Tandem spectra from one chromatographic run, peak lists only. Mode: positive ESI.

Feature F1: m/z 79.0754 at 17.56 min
63.998	100
61.011	34
62.019	8

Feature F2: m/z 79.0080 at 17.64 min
63.998	100
61.011	35
62.019	9

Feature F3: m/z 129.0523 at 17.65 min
72.049	100

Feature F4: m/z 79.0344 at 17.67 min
63.998	100
61.011	35
62.019	9

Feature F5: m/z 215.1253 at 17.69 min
215.126	100
187.112	1
173.096	1
159.117	1
145.102	1
169.101	1
74.096	1
173.133	1
197.133	1
159.081	1

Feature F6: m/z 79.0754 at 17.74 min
63.998	100
61.011	34
62.019	8

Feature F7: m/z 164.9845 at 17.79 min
119.019	100
133.035	31
137.030	27
104.964	18
101.009	12
105.003	10
151.045	9
122.974	8
150.969	7
86.993	5

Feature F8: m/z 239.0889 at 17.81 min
239.089	100
221.118	6
183.117	5
225.043	5
197.133	4
193.123	4
95.086	3
89.060	3
90.977	3
64.005	2

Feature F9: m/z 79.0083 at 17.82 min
63.998	100
61.011	34
62.019	9

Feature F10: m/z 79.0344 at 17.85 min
63.998	100
61.011	35
62.019	8

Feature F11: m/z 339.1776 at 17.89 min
339.178	100
62.982	69
307.188	23
142.939	10

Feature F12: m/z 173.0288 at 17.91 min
159.013	100
173.029	25
130.982	10
144.998	10
156.998	6
116.966	5

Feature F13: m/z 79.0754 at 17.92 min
63.998	100
61.011	34
62.019	8

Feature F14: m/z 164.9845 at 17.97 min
119.019	100
133.035	32
137.030	28
104.964	18
101.009	14
105.004	11
151.045	9
122.974	8
86.993	7
150.969	6

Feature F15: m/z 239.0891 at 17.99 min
239.089	100
225.043	6
197.096	3
109.101	3
155.911	3
207.099	3
90.977	3
107.086	3
183.117	3
95.086	2

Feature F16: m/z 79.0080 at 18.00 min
63.998	100
61.011	34
62.019	9

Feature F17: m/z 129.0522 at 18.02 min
115.015	100
61.031	77
68.904	73

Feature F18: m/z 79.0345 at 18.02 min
63.998	100
61.011	34
62.019	8

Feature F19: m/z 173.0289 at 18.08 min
159.013	100
173.029	25
144.998	10
130.982	9
156.998	6
116.966	4

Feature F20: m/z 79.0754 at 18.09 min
63.998	100
61.011	34
62.019	9

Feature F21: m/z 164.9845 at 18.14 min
119.019	100
133.035	32
137.030	31
104.964	21
101.009	15
105.003	12
122.974	9
151.045	9
86.993	7
118.979	6

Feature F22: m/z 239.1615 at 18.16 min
239.162	100
89.060	11
197.133	11
183.117	11
56.070	7
96.968	7
119.898	7
101.993	6
82.041	5

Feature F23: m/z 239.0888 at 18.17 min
239.089	100
225.043	6
95.086	4
81.070	4
183.118	3
69.070	3
193.020	3
155.086	3
90.977	2
202.189	2

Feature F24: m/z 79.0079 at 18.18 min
63.998	100
61.011	35
62.019	8

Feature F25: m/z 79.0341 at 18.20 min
63.998	100
61.011	34
62.019	8

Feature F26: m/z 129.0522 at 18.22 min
118.878	100
108.031	80
66.964	79

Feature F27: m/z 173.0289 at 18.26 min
159.013	100
173.029	25
144.998	10
130.982	9
156.998	6
116.966	5

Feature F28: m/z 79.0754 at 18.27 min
63.998	100
61.011	34
62.019	8

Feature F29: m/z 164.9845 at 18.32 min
119.019	100
133.035	34
137.030	29
104.964	17
101.008	13
105.003	11
151.045	10
122.974	8
86.993	5
150.969	5

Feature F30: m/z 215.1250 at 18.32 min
215.126	100
74.096	3
187.112	3
159.117	2
187.149	2
197.133	2
145.101	2
159.081	1
131.086	1
209.094	1

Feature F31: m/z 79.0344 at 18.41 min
63.998	100
61.011	35
62.019	8

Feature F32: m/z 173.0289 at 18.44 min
159.013	100
173.029	25
144.998	10
130.982	9
156.998	6
116.966	5

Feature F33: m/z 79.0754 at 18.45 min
63.998	100
61.011	34
62.019	9

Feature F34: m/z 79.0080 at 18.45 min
63.998	100
61.011	34
62.019	8

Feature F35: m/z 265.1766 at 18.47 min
265.178	100
117.070	17
237.091	15
194.073	13
219.175	12
220.996	10
205.159	8
177.128	8
57.070	8
119.086	8

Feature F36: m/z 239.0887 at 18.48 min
239.089	100
95.086	5
197.133	4
90.977	3
193.123	3
93.070	3
95.050	3
89.060	3
197.239	2
75.987	2

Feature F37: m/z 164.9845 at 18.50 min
119.019	100
133.035	33
137.030	28
101.009	17
104.964	14
105.003	11
151.045	9
86.993	6
122.974	5
150.969	4

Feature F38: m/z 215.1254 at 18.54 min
215.126	100
159.117	2
145.101	2
197.096	2
74.097	1
187.148	1
187.112	1
159.081	1
173.133	1
171.117	1

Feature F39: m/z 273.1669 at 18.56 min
273.167	100
195.117	52
213.128	19
227.180	8
223.112	7
197.133	6
90.977	4
227.143	4
255.175	4
255.138	3

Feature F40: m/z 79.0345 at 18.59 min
63.998	100
61.011	34
62.019	8

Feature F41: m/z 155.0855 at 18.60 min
155.086	100
108.959	23
106.944	15
122.975	12
120.959	5
124.954	4
136.954	2
138.970	2
126.970	2
118.944	2

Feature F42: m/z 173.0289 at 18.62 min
159.013	100
173.029	26
144.998	11
130.982	9
156.998	6
116.966	5

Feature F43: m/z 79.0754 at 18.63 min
63.998	100
61.011	34
62.019	9

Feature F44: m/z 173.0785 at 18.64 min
159.013	100
173.079	66
144.998	11
130.982	9
156.998	6
116.966	5

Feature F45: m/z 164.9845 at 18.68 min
119.019	100
133.035	32
137.030	29
101.009	13
104.963	11
105.004	10
151.045	10
122.974	6
86.993	5

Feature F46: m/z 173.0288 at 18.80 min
159.013	100
173.029	24
144.998	10
130.982	9
156.998	6
116.966	5
145.101	4

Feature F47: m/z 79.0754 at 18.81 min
63.998	100
61.011	34
62.019	8

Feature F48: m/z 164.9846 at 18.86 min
119.019	100
133.035	33
137.030	29
101.009	14
104.964	11
105.003	11
151.045	10
86.993	6
122.974	5

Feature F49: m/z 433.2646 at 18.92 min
365.278	100
262.214	57
307.272	49
126.053	47
201.033	42
240.232	26
401.211	14
357.223	12
143.118	9
58.065	9

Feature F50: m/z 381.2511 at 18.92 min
381.253	100
142.027	80
323.246	64
240.232	56
278.188	10
156.063	8
171.063	7
323.267	5
152.047	3

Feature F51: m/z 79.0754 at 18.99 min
63.998	100
61.011	34
62.019	9

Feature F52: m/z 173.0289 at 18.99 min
159.013	100
173.029	25
144.998	11
130.982	9
156.998	6
116.966	5

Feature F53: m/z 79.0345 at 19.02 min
63.998	100
61.011	35
62.019	8

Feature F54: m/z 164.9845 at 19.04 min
119.019	100
133.035	36
137.030	30
101.009	12
105.003	11
151.045	10
104.964	9
86.993	6

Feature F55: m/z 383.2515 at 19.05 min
324.239	100
158.043	80
112.037	50
226.217	10
293.220	10
96.042	6
339.226	6
235.190	5
309.251	4
277.225	4

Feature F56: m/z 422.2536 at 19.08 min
324.363	100
395.307	21
93.121	20
230.855	20
124.940	19
165.097	19
92.914	19
148.939	18

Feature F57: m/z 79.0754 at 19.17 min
63.998	100
61.011	34
62.019	9

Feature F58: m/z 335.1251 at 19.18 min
335.126	100
62.982	6
317.210	6
93.070	6
91.054	6
95.086	5
121.101	5
127.035	5
107.086	5
322.254	5

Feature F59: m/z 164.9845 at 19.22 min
119.019	100
133.035	34
137.030	25
101.009	12
105.004	11
151.046	11
104.964	9
86.993	5
122.974	5

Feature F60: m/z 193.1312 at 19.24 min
193.132	100
147.117	17
133.101	17
161.030	14
109.102	11
175.112	11
175.149	10
95.086	8
118.883	7
165.127	6

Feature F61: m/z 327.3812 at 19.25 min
327.382	100
89.060	1
133.086	1
309.185	1
95.086	1
310.312	1

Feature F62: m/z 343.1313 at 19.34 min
343.131	100
240.232	58
57.070	30
100.076	10
156.139	9
311.204	4
243.072	3
187.010	3

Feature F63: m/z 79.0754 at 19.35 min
63.998	100
61.011	34
62.019	8

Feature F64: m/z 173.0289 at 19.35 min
159.013	100
173.029	26
144.998	10
130.982	10
156.998	6
116.966	5

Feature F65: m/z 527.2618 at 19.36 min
527.263	100
210.087	15
110.034	5
123.042	3
499.234	2
495.310	1
409.184	1
90.977	1
341.785	1
495.347	1

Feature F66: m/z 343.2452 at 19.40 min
343.246	100
240.232	13
142.939	1
311.126	1

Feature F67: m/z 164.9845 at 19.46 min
119.019	100
133.035	31
137.030	29
101.009	13
105.004	12
151.046	9
104.964	7
86.993	6

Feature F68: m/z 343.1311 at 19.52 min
343.132	100
240.232	31
311.127	7
142.939	7
116.053	3
207.893	2
57.070	2
325.216	2

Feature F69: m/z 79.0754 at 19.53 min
63.998	100
61.011	34
62.019	8

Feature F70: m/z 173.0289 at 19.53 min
159.013	100
173.029	25
144.998	10
130.982	9
156.998	6
116.966	5

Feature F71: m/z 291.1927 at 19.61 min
291.193	100
193.086	11
151.039	9
249.185	6
208.902	5
171.139	3
200.888	3
99.959	3
73.020	3
177.056	3

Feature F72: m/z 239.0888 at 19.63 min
239.089	100
90.977	11
81.070	4
141.121	3
142.847	3
63.922	3

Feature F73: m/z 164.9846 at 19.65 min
119.019	100
133.035	33
137.030	29
101.009	14
105.004	10
151.045	10
104.964	6
86.993	5

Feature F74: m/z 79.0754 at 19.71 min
63.998	100
61.011	34
62.019	8

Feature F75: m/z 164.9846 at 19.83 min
119.019	100
133.035	32
137.030	32
101.009	13
105.004	11
151.046	10
104.964	6
68.982	5
86.993	5

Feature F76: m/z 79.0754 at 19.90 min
63.998	100
61.011	34
62.019	8

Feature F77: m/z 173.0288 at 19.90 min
159.013	100
173.029	25
144.998	10
130.982	9
116.966	5
156.998	5

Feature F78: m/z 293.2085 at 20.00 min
293.209	100
195.192	5
99.887	5
204.079	4
77.011	4

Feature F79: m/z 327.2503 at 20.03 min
327.251	100
57.070	1
89.060	1
62.982	1

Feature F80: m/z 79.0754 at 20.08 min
63.998	100
61.011	34
62.019	8

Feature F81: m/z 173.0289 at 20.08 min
159.013	100
173.029	27
144.998	11
130.982	8
156.998	7
116.966	4

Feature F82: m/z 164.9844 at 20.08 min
119.019	100
133.035	34
137.030	28
101.009	12
105.003	11
151.045	11
86.993	5
104.964	5

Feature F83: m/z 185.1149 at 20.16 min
185.115	100
143.086	8
157.101	7
139.042	6
129.019	5
125.962	3
175.868	3
100.008	2

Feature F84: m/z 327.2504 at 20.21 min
327.251	100
283.204	1

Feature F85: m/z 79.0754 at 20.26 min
63.998	100
61.011	34
62.019	8

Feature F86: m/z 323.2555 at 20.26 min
323.256	100
62.982	14
291.193	6
62.011	5
63.992	5
165.111	4

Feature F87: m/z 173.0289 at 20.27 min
159.013	100
173.029	28
144.998	10
130.982	9
156.998	6
116.966	5

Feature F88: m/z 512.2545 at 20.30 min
301.112	100
89.060	53
133.086	25
345.139	7
217.018	5

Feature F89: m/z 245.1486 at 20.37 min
245.150	100
95.086	5
161.133	4
133.174	4
69.070	3
64.937	3

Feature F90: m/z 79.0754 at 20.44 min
63.998	100
61.011	34
62.019	9

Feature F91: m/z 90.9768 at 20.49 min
65.039	100
66.933	20

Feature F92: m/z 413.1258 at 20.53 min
413.126	100
301.141	60
189.016	26
171.006	15
345.238	7

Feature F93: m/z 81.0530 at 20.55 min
81.053	100
65.994	19
63.007	6
79.054	2
64.014	2

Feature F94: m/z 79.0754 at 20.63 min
63.998	100
61.011	34
62.019	8

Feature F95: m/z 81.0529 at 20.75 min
81.053	100
65.994	19
63.007	7
64.014	2
79.054	1
54.042	1

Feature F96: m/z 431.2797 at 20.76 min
158.964	100
90.977	91
431.280	62
226.952	25
319.029	5
107.967	4

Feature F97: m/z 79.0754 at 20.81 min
63.998	100
61.011	35
62.019	9

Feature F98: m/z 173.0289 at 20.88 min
159.013	100
173.029	26
144.998	11
130.982	8
116.966	5
156.998	5

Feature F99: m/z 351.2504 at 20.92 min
351.251	100
207.113	19
89.060	15
284.694	6
273.825	6

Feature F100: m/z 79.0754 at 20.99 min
63.998	100
61.011	35
62.019	9

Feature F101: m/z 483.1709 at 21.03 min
347.196	100
89.060	20
133.086	11
90.977	5

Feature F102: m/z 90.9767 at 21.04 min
65.039	100
74.328	33
52.369	24

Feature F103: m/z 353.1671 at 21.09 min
285.180	100
90.977	17
80.948	6
308.294	5

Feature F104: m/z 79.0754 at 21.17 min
63.998	100
61.011	34
62.019	8

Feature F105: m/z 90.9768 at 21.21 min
65.039	100
74.090	33

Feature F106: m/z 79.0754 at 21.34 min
63.998	100
61.011	33
62.019	8

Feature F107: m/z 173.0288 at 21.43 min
159.013	100
173.029	27
144.998	10
130.982	9
116.966	5
156.998	5

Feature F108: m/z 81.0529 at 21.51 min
81.053	100
65.994	16
63.007	5
79.054	2
64.014	1
54.042	1

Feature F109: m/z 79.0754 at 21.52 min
63.998	100
61.011	33
62.019	8

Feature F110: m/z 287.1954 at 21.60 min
287.197	100
226.026	4
259.888	4
54.018	4

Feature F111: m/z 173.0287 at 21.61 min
159.013	100
173.029	27
144.998	11
130.982	9
156.998	6
116.966	5

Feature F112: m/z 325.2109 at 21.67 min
325.212	100
142.939	1
209.135	1
319.986	1
158.843	1
72.099	1
117.848	1
129.889	1
65.079	1
139.006	1

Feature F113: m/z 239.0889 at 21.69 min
239.089	100
207.261	11
90.977	3
201.185	3
66.026	3
139.922	3
68.094	3
65.955	3
62.982	3
62.039	3

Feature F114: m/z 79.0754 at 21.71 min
63.998	100
61.011	34
62.019	8

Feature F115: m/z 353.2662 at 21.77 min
353.267	100
208.097	21
90.977	16
80.948	12
308.294	10
204.968	8
343.939	7
348.774	7
344.907	6
257.268	6

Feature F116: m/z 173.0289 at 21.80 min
159.013	100
173.029	25
144.998	10
130.982	8
116.966	6
156.998	5

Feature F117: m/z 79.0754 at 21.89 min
63.998	100
61.011	34
62.019	8

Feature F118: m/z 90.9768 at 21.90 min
65.039	100
83.054	30
59.021	27
60.092	27
73.085	27

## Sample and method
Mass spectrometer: Q Exactive HF
Setting: river, Luxembourg monitoring
Extract: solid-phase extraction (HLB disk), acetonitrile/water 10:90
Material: river surface water
Method: LC-HRMS Q Exactive HF, positive mode
Data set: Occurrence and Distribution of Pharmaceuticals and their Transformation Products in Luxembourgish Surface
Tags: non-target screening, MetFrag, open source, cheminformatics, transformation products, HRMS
